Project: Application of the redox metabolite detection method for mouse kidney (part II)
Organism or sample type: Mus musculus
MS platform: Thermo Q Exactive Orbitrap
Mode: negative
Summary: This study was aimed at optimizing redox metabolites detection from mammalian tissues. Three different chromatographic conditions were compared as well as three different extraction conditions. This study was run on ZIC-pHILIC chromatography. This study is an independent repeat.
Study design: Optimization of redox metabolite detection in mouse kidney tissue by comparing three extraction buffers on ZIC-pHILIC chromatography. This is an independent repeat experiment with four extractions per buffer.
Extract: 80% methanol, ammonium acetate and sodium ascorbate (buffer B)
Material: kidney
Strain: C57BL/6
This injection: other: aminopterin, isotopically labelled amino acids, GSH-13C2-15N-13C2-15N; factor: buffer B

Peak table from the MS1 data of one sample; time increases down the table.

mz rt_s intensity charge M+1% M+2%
522.827 1189 5.9e4 - - -
131.071 1189 5.6e4 - - -
220.147 1189 5.2e4 - - -
621.799 1189 4.8e4 - - -
101.989 1190 1.0e5 - - -
587.798 1190 9.9e4 - - -
123.971 1190 6.6e4 - - -
938.679 1190 5.5e4 - - -
693.765 1192 1.2e5 - - -
640.781 1192 1.1e5 - - -
111.009 1192 7.0e4 - - -
779.735 1192 6.9e4 - - -
134.973 1192 4.9e4 - - -
946.670 1193 1.0e5 - - -
673.769 1193 1.0e5 - - -
189.943 1193 9.5e4 - - -
461.837 1193 7.3e4 - - -
427.855 1193 5.7e4 1 44 -
342.883 1193 5.5e4 - - -
852.713 1193 5.4e4 - - -
668.765 1193 5.3e4 - - -
513.822 1193 5.0e4 - - -
250.948 1193 4.9e4 - - -
566.806 1193 4.8e4 - - -
408.855 1194 3.3e5 1 10 -
620.786 1194 1.2e5 - - -
567.802 1194 9.9e4 - - -
375.869 1195 3.2e5 - - -
355.873 1195 2.8e5 1 9 -
840.705 1195 1.4e5 - - -
562.800 1195 1.4e5 1 17 37
101.981 1195 1.3e5 - - -
734.737 1195 1.0e5 - - -
746.747 1195 6.9e4 - - -
374.873 1195 6.6e4 - - -
488.826 1195 5.7e4 - - -
458.829 1195 5.4e4 - - -
924.679 1195 5.1e4 - - -
701.752 1195 4.9e4 - - -
184.961 1195 4.7e4 - - -
452.836 1195 4.6e4 - - -
681.755 1198 6.2e4 - - -
352.865 1198 5.5e4 - - -
425.842 1198 5.0e4 - - -
628.773 1199 1.7e5 1 18 -
522.806 1199 1.6e5 - - -
856.679 1199 6.7e4 - - -
372.860 1199 5.2e4 - - -
456.834 1200 2.4e5 - - -
538.780 1201 1.2e5 - - -
644.747 1201 9.4e4 - - -
578.774 1201 7.8e4 - - -
383.856 1201 7.8e4 - - -
750.714 1201 7.1e4 - - -
363.860 1202 1.2e5 - - -
424.829 1202 1.1e5 1 24 -
594.747 1202 6.1e4 1 27 48
432.816 1203 2.9e5 1 10 12
660.720 1203 6.4e4 1 20 28
472.808 1204 1.5e5 - - -
222.924 1204 7.5e4 - - -
371.847 1204 7.1e4 - - -
178.934 1204 5.1e4 - - -
326.852 1205 3.8e5 - - -
366.844 1205 2.8e5 - - -
554.755 1205 1.0e5 - - -
448.790 1206 2.1e5 1 9 24
488.782 1207 1.0e5 - - -
206.911 1207 1.0e5 - - -
570.729 1207 7.8e4 - - -
282.903 1207 6.7e4 - - -
216.931 1207 5.8e4 - - -
382.818 1208 2.2e5 1 8 20
262.878 1208 7.7e4 - - -
504.756 1209 6.5e4 - - -
154.916 1210 4.3e5 - - -
238.889 1210 5.4e4 - - -
328.850 1210 4.9e4 - - -
586.703 1211 8.2e4 - - -
118.958 1211 3.4e5 - - -
398.792 1211 2.4e5 - - -
464.764 1211 1.9e5 1 11 29
344.824 1211 7.1e4 - - -
482.736 1211 6.1e4 - - -
342.826 1212 3.6e5 - - -
602.677 1212 6.8e4 - - -
400.790 1213 7.0e4 - - -
520.730 1213 6.9e4 - - -
480.738 1217 2.0e5 - - -
222.885 1217 1.9e5 - - -
320.844 1217 1.4e5 - - -
580.695 1218 6.2e4 - - -
536.704 1218 4.8e4 - - -
360.798 1219 1.1e5 - - -
618.652 1219 6.3e4 - - -
169.087 1220 5.1e4 - - -
718.609 1220 4.7e4 - - -
496.711 1223 1.9e5 - - -
139.976 1223 6.8e4 - - -
458.756 1223 6.3e4 - - -
358.800 1225 3.8e5 - - -
414.766 1225 2.3e5 - - -
498.710 1225 9.3e4 - - -
216.916 1229 2.6e5 - - -
74.968 1229 1.9e5 - - -
118.964 1229 9.4e4 - - -
314.851 1229 6.1e4 - - -
116.964 1229 6.1e4 - - -
514.683 1230 7.9e4 - - -
238.859 1231 3.8e5 - - -
172.926 1231 1.8e5 - - -
117.963 1231 1.1e5 - - -
232.905 1231 7.6e4 - - -
162.954 1231 5.7e4 - - -
536.729 1231 4.6e4 - - -
117.955 1232 1.1e5 - - -
420.800 1232 8.0e4 - - -
438.772 1232 5.9e4 - - -
200.903 1234 1.2e5 - - -
596.669 1234 8.6e4 - - -
476.728 1234 5.8e4 - - -
162.948 1235 2.8e5 - - -
156.914 1235 2.1e5 - - -
436.774 1235 2.0e5 1 7 -
294.826 1235 1.3e5 - - -
474.731 1235 9.6e4 - - -
416.764 1235 9.1e4 - - -
432.738 1235 7.6e4 - - -
169.087 1235 6.4e4 - - -
634.626 1236 7.0e4 - - -
336.818 1237 3.8e5 - - -
374.774 1237 3.5e5 - - -
512.685 1237 1.5e5 - - -
376.772 1237 1.3e5 - - -
298.862 1237 1.0e5 - - -
254.871 1237 6.9e4 - - -
650.599 1237 5.8e4 - - -
636.624 1237 5.6e4 - - -
552.677 1237 5.4e4 - - -
614.642 1237 4.8e4 - - -
598.667 1237 4.7e4 - - -
338.816 1238 9.9e4 - - -
430.740 1238 1.7e5 - - -
134.970 1238 9.3e4 - - -
612.644 1238 7.4e4 - - -
194.949 1240 7.1e4 - - -
127.040 1240 5.2e4 - - -
260.905 1243 1.2e5 - - -
237.864 1243 5.3e4 - - -
111.009 1244 5.3e4 - - -
169.087 1249 6.3e4 - - -
